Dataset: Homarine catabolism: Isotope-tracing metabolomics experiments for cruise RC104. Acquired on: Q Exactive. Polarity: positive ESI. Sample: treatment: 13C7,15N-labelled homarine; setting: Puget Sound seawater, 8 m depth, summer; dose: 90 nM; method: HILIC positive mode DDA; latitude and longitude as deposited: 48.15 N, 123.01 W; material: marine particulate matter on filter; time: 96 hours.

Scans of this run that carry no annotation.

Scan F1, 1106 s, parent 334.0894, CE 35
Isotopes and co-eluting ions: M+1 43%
m/z (Th),rel. int.
329.0859,9
311.0730,12
306.0681,77
288.0575,100
286.0419,14
168.1596,5
130.0700,5
114.8408,5
112.1156,5
107.0226,5
60.8978,5

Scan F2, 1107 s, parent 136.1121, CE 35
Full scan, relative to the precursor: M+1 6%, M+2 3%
m/z (Th),rel. int.
136.1121,100
121.0889,2

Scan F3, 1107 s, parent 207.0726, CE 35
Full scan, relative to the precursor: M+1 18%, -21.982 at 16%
m/z (Th),rel. int.
198.9703,45
171.1706,19
161.0407,27
160.8548,17
143.0301,100
118.0353,30
102.9889,18
100.0247,43
87.1058,17
83.1161,18
76.0591,17
72.8931,17
63.9747,19

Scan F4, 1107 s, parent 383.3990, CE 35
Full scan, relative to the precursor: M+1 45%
m/z (Th),rel. int.
376.7146,53
308.9344,68
290.9240,59
273.0457,44
267.9586,68
266.9574,100
248.9463,49
226.9460,64

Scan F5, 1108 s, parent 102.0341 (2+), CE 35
m/z (Th),rel. int.
120.0326,7
120.0239,13
97.0081,70
88.0236,26
85.0653,10
79.0185,30
78.9977,8
76.5158,7
74.0971,13
74.0607,19
67.5106,11
60.9584,100
59.0611,6
56.9656,32

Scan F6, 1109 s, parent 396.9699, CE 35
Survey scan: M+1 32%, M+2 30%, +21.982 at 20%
m/z (Th),rel. int.
370.8979,80
326.8854,46
274.9590,37
273.0562,40
234.0166,36
216.0892,35
216.0052,100
192.9899,74
145.9641,32
62.9743,30

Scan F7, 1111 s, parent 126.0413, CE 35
m/z (Th),rel. int.
121.0361,51
121.0151,100
120.0326,72
120.0145,14
119.0361,49
103.0255,80
103.0190,12
103.0051,11
102.0223,87
101.0254,66
85.0515,20
82.8878,12
72.0856,11

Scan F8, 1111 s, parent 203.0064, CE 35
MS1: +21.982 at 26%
m/z (Th),rel. int.
203.0069,10
198.0016,56
197.9918,100
179.9907,82
179.9812,51
174.9853,32
161.0961,10
156.9958,4
156.9747,26
141.0511,5
128.9537,4
118.0352,54
100.0248,69
82.0145,9

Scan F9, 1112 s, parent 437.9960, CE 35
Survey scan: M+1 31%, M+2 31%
m/z (Th),rel. int.
393.3315,16
289.2163,16
278.2995,15
274.9591,100
273.9626,20
261.9997,19
239.1489,19
188.1037,17
173.8678,17
163.9471,15
67.0126,15
67.0024,16
66.9945,17
51.9014,15

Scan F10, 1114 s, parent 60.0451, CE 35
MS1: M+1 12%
m/z (Th),rel. int.
60.0645,27
60.0451,100

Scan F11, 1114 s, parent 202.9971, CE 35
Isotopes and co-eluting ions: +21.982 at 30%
m/z (Th),rel. int.
202.9970,9
198.0014,58
197.9916,100
179.9905,83
179.9811,60
174.9853,37
161.0960,12
156.9746,22
156.9679,5
128.9536,9
123.0405,5
118.0351,48
100.0248,94
82.0143,7

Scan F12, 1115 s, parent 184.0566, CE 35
m/z (Th),rel. int.
179.0513,19
179.0239,43
178.0230,14
161.0406,51
161.0133,35
156.0078,87
155.0068,35
137.9975,100
136.9964,25
136.0457,19
135.0617,25
119.9878,22
118.0353,20
117.0512,30

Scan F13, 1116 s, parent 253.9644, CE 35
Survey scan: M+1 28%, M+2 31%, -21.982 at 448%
m/z (Th),rel. int.
253.9649,15
248.9464,58
230.9487,99
214.2458,28
214.2329,33
212.9382,100
148.1091,5
72.9640,5
61.9261,5

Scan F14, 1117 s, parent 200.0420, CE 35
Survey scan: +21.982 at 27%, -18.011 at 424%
m/z (Th),rel. int.
194.9867,68
177.0262,100
177.0184,15
176.9886,13
176.9807,22
159.0157,58
154.0102,59
154.0034,14
153.0093,22
152.9740,14
150.9764,35
135.9997,51
134.9991,17
132.9660,28

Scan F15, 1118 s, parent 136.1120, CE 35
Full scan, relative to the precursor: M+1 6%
m/z (Th),rel. int.
136.1121,100
121.0888,2

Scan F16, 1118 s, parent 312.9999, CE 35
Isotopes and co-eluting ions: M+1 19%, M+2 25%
m/z (Th),rel. int.
307.9390,28
304.9168,24
289.9415,21
286.9071,37
215.9880,44
215.9749,41
199.0416,22
181.0309,23
176.0254,78
158.0151,40
153.0099,35
149.0236,42
134.9990,25
91.0548,100

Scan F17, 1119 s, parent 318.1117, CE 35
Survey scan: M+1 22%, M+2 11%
m/z (Th),rel. int.
318.1118,13
313.1064,100
295.0958,72
290.0903,75
288.0746,17
272.0801,18
272.0434,12
270.0644,21
268.0486,10
254.0328,21
248.0436,42
230.0329,13
219.0170,10
218.9694,9

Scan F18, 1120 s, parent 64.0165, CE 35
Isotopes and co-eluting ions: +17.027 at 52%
m/z (Th),rel. int.
54.5583,100

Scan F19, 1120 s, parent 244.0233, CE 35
m/z (Th),rel. int.
238.9717,17
238.9457,16
233.9672,36
226.1803,21
221.0076,13
215.9964,14
215.9565,24
215.1607,87
202.9972,16
197.9920,100
179.9897,13
179.9814,46
118.0352,37
100.0249,42

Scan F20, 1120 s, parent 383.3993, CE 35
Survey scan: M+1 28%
m/z (Th),rel. int.
344.6674,41
307.9367,66
290.9237,72
266.9573,100
193.1336,51

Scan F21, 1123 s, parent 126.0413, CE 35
m/z (Th),rel. int.
121.0359,87
121.0309,18
121.0151,87
120.0327,93
119.0355,70
103.9390,14
103.0256,80
102.0223,100
101.0255,85
95.1101,10
85.0513,26
84.9603,11

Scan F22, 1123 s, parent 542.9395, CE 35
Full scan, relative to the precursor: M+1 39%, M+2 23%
m/z (Th),rel. int.
510.3959,57
461.8577,62
323.2675,63
291.9600,100
263.1439,55
235.8821,63
226.9791,59
73.0147,54
59.0500,53
55.9931,56

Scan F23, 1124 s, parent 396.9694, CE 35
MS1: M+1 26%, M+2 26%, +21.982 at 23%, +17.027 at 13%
m/z (Th),rel. int.
326.8861,71
277.2729,31
274.9594,35
248.7998,34
234.0159,54
216.0053,74
210.9999,100
192.9890,62
158.0200,30
143.0278,35
72.9795,31
67.0775,32

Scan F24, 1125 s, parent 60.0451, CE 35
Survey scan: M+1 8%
m/z (Th),rel. int.
60.0644,21
60.0451,100

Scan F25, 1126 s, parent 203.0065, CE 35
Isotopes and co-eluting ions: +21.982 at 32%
m/z (Th),rel. int.
203.0069,14
198.0013,69
197.9915,100
179.9905,99
179.9810,55
174.9852,40
161.0958,11
156.9955,5
156.9745,30
156.9671,5
128.9535,11
118.0351,53
100.0248,73
82.0142,8

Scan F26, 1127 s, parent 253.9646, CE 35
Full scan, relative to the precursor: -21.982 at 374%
m/z (Th),rel. int.
253.9649,10
248.9465,49
230.9487,100
212.9384,100
138.8753,4
98.8532,4
88.9803,5
78.0897,3
77.0390,4
76.0457,4
66.9167,5
63.9168,4
50.0151,4

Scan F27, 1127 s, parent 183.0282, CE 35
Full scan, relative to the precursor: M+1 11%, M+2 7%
m/z (Th),rel. int.
183.0286,3
178.0229,49
177.0262,2
160.0123,31
155.0069,100
154.0101,4
153.0097,3
136.9964,84
135.9997,4
134.9989,3
118.9860,3

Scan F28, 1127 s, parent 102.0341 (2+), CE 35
m/z (Th),rel. int.
120.0238,18
97.0081,75
88.0237,32
85.0652,11
79.0185,48
78.9975,6
76.5158,9
74.0970,16
74.0607,25
67.5105,10
60.9584,100
59.0611,9
58.0658,8
56.9655,37

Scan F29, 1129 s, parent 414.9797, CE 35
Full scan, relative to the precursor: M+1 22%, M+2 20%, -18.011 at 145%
m/z (Th),rel. int.
379.2713,22
344.8836,18
341.1390,14
329.9076,19
274.9966,16
251.9804,45
247.2329,14
214.2529,100
214.2396,81
203.9614,13
151.8168,13
119.0857,65
76.9131,15
67.0012,15

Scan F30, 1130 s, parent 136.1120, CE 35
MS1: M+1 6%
m/z (Th),rel. int.
136.1120,100
121.0889,2
